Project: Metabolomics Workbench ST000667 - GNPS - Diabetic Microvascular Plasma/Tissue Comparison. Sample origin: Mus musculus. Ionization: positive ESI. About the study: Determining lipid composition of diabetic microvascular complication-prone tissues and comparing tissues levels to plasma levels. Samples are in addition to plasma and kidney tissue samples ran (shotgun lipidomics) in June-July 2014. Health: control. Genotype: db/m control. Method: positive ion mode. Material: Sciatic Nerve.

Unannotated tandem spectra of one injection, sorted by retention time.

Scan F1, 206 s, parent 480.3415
480.3417   10000
463.8744   126
463.1329   779
462.3300   1011
439.3239   205
439.2958   123
437.2970   410
420.1980   120
406.3130   1026
371.0950   471
355.0743   148
349.2405   146
339.2902   1803
326.3395   1681
315.9922   139
308.3318   2922
307.2834   172
299.0749   203
297.0845   270
294.3144   739
286.3063   431
281.0544   1379
265.0243   127
223.0630   1111
207.0326   479
155.0063   268
127.0755   154
59.0655   135

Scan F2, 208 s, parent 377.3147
377.3150   5034
316.9839   584
274.9740   3142
256.9646   10000
196.9177   348
123.1169   611
98.9761   363

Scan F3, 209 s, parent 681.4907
681.4901   10000
672.9788   589
621.2425   848
561.1716   807
555.2031   803
487.4372   1754
486.9549   438
430.9681   942
341.3502   1259
217.0197   167
195.0340   475
133.0888   655

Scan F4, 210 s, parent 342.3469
342.3499   1594
325.3170   373
325.3094   1306
307.2673   363
300.2645   836
284.2950   2159
282.2759   348
265.2344   1348
258.9939   333
195.0380   578
180.9739   464
117.0186   373
109.1011   432
99.0103   402
59.0630   10000
57.0730   365

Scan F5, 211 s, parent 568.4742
568.4694   10000
551.4468   6167
533.3137   362
532.2272   543
510.3012   886
507.4264   1177
404.2474   315
327.2105   425
284.2913   1982
283.1704   396
239.1507   202
212.2404   228
197.0445   220
195.0329   219
184.0669   638
177.1125   626
89.0604   247

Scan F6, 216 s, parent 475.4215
475.4227   10000
458.3149   168
419.2531   241
419.2277   803
402.3340   3000
393.2908   1063
363.1685   959
355.0844   222
336.2838   144
307.1127   252
307.1013   137
295.1859   337
251.0518   476
195.0322   182
123.1187   94
59.0647   251
58.0678   119

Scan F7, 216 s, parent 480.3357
480.3371   10000
463.3969   3660
451.2984   1752
445.1082   290
436.2765   502
432.2854   286
422.3105   212
422.2908   141
422.2720   212
420.0910   211
375.9777   466
371.0924   199
355.0857   259
339.2895   854
331.2162   188
329.1973   249
303.1867   299
297.0894   178
281.2205   173
281.2008   595
281.0542   269
280.1920   518
258.1201   552
257.9157   221
239.1549   655
225.0423   206
223.0649   650
133.0871   377

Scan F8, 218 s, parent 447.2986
447.2976   10000
432.2811   1471
430.2760   2620
417.2669   619
391.2423   800
389.2231   2350
389.0730   1196
387.2467   398
386.2128   199
371.0477   389
364.9804   386
349.1945   566
343.0309   374
342.9603   1871
298.9772   524
254.9845   646
253.0860   4604
231.1538   1383
230.1458   1533
216.1405   297
202.1191   575
195.0580   424
195.0378   6162
116.9679   656
116.9625   219
59.0641   1010

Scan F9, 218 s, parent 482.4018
465.4032   1442
465.3606   2883
464.3625   7922
283.1741   10000
281.0508   2242
177.1082   1334
133.0841   771
89.0626   2839

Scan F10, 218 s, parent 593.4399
593.4409   10000
584.9261   2201
533.1033   280
531.2166   140
530.9597   419
486.9567   268
450.2783   215
427.0155   125
341.3470   224
283.9828   409
195.0365   2231
185.0774   248
184.0861   82
184.0703   329
177.1105   673
133.0839   1003
131.0728   139
116.9673   612
89.0590   725
59.0631   155

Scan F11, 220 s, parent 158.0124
98.9836   10000
80.9751   2302
57.9386   1364

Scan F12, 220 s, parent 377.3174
377.3178   5840
360.2847   393
342.3180   431
340.7753   553
335.0396   474
317.0272   461
316.9820   461
306.1904   1087
292.9710   354
274.9736   2742
256.9659   10000
214.9510   493
196.9170   436
123.1184   591
98.9757   464

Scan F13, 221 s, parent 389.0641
389.0639   782
371.0541   2054
329.0061   318
195.0353   10000
134.9766   582
116.9673   3911

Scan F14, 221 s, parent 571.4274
571.4256   10000
562.9104   4551
460.0227   2585
377.3166   638
377.2679   355
371.2184   845
195.0329   2194
177.1092   1216
134.0918   508
133.0853   1475
89.0594   1035
85.1023   202

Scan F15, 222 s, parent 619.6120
561.4564   696
559.2764   4860
559.2297   1389
462.3781   2525
453.1879   1875
310.3110   10000
195.0388   2461
184.0732   797
116.9682   318

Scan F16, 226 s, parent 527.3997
527.4025   10000
518.9052   1044
518.8879   2783
416.0450   561
384.2355   389
328.1998   1328
327.2058   829
233.0398   420
221.1341   273
177.1153   569
133.0895   987
89.0676   346
71.0868   232
59.0643   235

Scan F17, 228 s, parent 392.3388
392.3400   10000
375.3696   175
375.3447   1718
355.7936   341
289.9510   77
280.1489   78
271.9375   348
262.1488   108
248.1347   111
168.0365   152
167.0335   190
151.0948   204
150.0270   1143
149.0230   2119
133.1018   77
133.0889   176
123.1184   1279
113.1431   75
99.1139   83
98.9762   83
95.0873   88
89.0601   112
85.1024   77
81.0731   224
79.0575   71
69.0725   78
59.0628   159
57.0735   193

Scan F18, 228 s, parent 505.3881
505.3869   5659
496.8716   3103
459.2727   817
447.3026   10000
444.9679   322
432.3827   595
340.9672   422
216.1278   561
196.0415   427
195.0376   2529
133.0822   1210
104.9944   312
89.0611   828
59.0634   630

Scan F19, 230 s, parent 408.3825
408.3827   9048
391.3531   3496
391.3220   418
391.2909   732
391.2726   1240
390.3649   418
320.2946   662
289.2934   359
279.1519   883
195.1207   812
167.0355   1005
149.0228   10000
133.0869   488
121.0278   349
95.0871   721

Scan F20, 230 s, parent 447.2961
447.3002   10000
432.2709   1070
430.2702   1495
415.2647   944
389.2177   1219
389.0656   1625
371.0633   595
371.0397   595
298.9749   890
282.9435   346
280.9694   345
253.0882   3533
231.1503   1721
230.1536   937
216.1329   1589
195.0365   7334
116.9699   835
59.0622   898

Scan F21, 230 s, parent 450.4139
450.4188   627
433.3798   1196
347.3122   10000
341.0695   437
195.0376   496
151.0967   1818
89.0593   502
59.0628   1215

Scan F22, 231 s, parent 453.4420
436.3783   1538
436.3606   10000
436.3061   6151
410.4213   5717
392.9681   1460
392.9415   2189
272.8543   1825
259.0630   9580
244.9929   576
240.1523   5706
217.0163   2169
195.0435   1542
89.0629   1043
70.0664   2466
59.0624   8820

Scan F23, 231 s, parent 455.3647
455.3683   10000
414.2654   331
395.0551   2046
395.0032   485
394.9808   161
334.9796   595
334.9282   1686
292.9971   278
261.1158   1620
239.0059   377
232.9858   207
195.0322   454
149.0208   397

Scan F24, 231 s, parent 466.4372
466.4338   10000
449.4497   745
449.3794   1118
431.3104   731
294.3196   1810
257.9218   565
211.2042   767
59.0602   1036

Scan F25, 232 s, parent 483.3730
483.3722   8838
474.8649   10000
466.3863   3425
381.0313   4423
378.9521   1103
348.7201   2537
343.1225   1888
340.2087   4178
337.0441   2496
336.9482   1248
334.9623   1036
316.9413   1210
284.1775   6971
283.1775   2477
283.1631   1716
270.2767   7448
256.9988   2724
240.1517   1053
232.9920   1383
230.9347   1549
221.1314   1010
214.9898   996
208.0360   980
195.0367   1898
177.1109   1809
133.0854   4116
102.0684   1030
89.0616   2564

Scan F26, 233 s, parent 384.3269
384.3254   10000
367.3634   1818
367.3162   746
367.2682   166
366.3289   132
349.2623   97
349.2253   97
347.7815   193
326.2884   125
323.9269   125
313.3250   92
313.3114   112
310.3152   640
307.2657   445
296.2940   1632
264.0449   84
260.8969   112
255.1998   166
242.9828   81
201.1599   74
193.1573   96
160.1217   146
149.1331   84
137.1366   101
123.1176   838
81.0722   192
72.0825   171
71.0870   73

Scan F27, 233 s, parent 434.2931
434.2936   10000
392.2776   1416
390.2585   308
374.2701   8921
372.2644   376
372.2497   615
98.9788   479

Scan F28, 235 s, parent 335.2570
335.2554   10000
274.9745   1342
256.9629   6808
195.0323   5287
98.9776   805
59.0631   1400

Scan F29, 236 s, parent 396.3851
396.3905   1781
379.3187   540
379.3072   1423
379.2943   736
379.2407   491
379.2122   3828
361.1948   431
358.3069   787
336.3260   1526
319.2601   540
308.2981   531
275.9688   377
275.9507   377
261.1472   1874
249.0750   1353
187.9166   587
185.1553   412
149.0235   10000
119.0742   495
113.1332   402
101.0591   1267
71.0875   1094
60.0703   703
60.0604   723
59.0627   5703

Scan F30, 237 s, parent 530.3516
530.3494   1256
495.4168   416
195.0376   10000
116.9703   1146

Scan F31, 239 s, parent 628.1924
628.1938   4795
611.1655   541
593.1532   704
445.1190   2573
429.0863   1416
371.1010   9834
359.0241   323
355.0681   10000
341.0172   1599
299.0612   409
297.0812   801
285.0076   341
281.0505   1561
267.0000   1558
225.0436   351
223.0630   2401
207.0312   468

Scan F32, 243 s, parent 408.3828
408.3860   4182
391.3568   3301
391.2852   3384
279.1612   1414
261.1523   837
195.1282   343
195.1203   735
167.0319   1405
149.0226   10000

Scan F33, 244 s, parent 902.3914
902.3900   992
887.3124   465
885.3624   10000
807.3173   1090
767.2861   1359
689.2404   536
649.2096   469

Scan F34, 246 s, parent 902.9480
886.3683   4758
885.3642   10000
807.3199   1000
768.2939   310
767.2886   1310
689.2417   544
649.2103   443

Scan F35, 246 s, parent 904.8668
904.8659   342
888.3771   491
887.3734   10000
886.3676   596
885.3677   1438
809.3267   613
769.2949   754
768.2937   317

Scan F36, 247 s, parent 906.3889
906.3869   1619
889.3796   10000
888.3757   1292
887.3725   2277
886.3696   2527
885.3693   1301
811.3343   352
771.3002   403
770.2935   341

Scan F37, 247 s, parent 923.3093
923.3223   10000
902.3947   1096
886.4148   305
886.3751   1854
885.3619   8442
808.3421   273
807.3259   323
767.2966   440

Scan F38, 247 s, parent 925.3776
908.3909   310
908.3398   310
907.3502   10000
907.2024   413
904.8588   464
904.8311   567
887.3778   612
886.4069   612
886.3625   1123
759.7372   709

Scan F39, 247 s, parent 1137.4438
1137.4547   2673
1079.3801   427
943.4216   10000
253.0885   3499
195.0359   1057
59.0619   402

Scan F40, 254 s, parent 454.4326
454.4346   1718
437.2675   1685
413.2698   10000
413.2389   409
283.1840   677
265.2597   328
259.0718   1945
239.1472   623
149.0245   983
125.0961   450
59.0619   2576

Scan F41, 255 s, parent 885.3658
885.3696   10000
823.3175   194
807.3005   1036
767.3317   141
767.2872   1265
689.2305   444
649.2255   258
649.1985   603
119.0927   148

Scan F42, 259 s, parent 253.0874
253.0885   1232
195.0359   10000
134.9790   604
116.9684   6904
59.0634   3623

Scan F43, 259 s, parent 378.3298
378.3339   10000
343.2386   577
315.1771   184
296.9964   1252
292.9775   178
279.0845   521
275.9756   1208
274.9772   1378
257.9738   1946
256.9649   2053
217.1844   459
216.9526   306
179.1213   278
98.9793   413

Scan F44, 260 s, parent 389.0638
389.0656   787
371.0540   2004
195.0362   10000
134.9795   494
116.9688   3184

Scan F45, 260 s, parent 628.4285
628.4232   10000
611.4696   126
593.1681   249
569.3581   3755
498.2327   114
445.1115   682
429.0957   247
429.0672   159
371.1001   2040
355.0665   1803
341.0192   456
297.0791   513
281.0436   214
267.0004   139
223.0665   584
104.1108   130

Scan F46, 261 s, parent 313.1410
313.1375   1476
239.0664   1289
205.0866   4224
157.1126   784
149.0226   10000
118.0879   1020
91.0558   6196

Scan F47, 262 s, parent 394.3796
377.3260   7349
377.2603   3447
377.2015   1130
376.2730   339
359.2944   1324
359.2523   1323
311.0115   2156
293.0057   6025
289.9846   892
269.0029   1719
261.1543   847
250.9971   1844
232.9853   2754
229.9316   1235
200.1354   988
200.0376   494
195.1236   10000
151.0992   859
150.0233   2139
149.0228   853
148.8874   1136
146.8770   1058
139.9855   1033
135.0858   812
133.0876   2081
89.0644   989
85.0647   322
59.0627   3489

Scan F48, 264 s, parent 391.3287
391.3323   2649
361.3250   547
279.1582   847
261.1516   465
197.0430   797
167.0323   1154
149.0229   10000
123.1175   314

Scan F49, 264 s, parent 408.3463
408.3521   2482
391.3367   844
391.2855   5361
335.2567   2676
279.1586   1543
261.1359   689
227.0604   428
195.1217   794
195.0349   1488
167.0699   2322
167.0362   1377
149.0569   694
149.0232   10000
107.0533   1544
71.0891   959
59.0638   546

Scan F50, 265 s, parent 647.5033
589.5325   1409
587.3414   1266
585.2568   3370
569.2996   415
503.4398   1172
457.2538   1117
453.2353   1483
453.0999   2594
453.0800   1606
309.0120   3367
259.0657   2662
217.0189   3335
184.0760   10000
128.9513   989

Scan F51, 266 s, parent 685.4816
685.4750   542
503.4572   1161
491.4572   10000
471.0361   337
430.3629   429
418.3691   776
415.2456   316
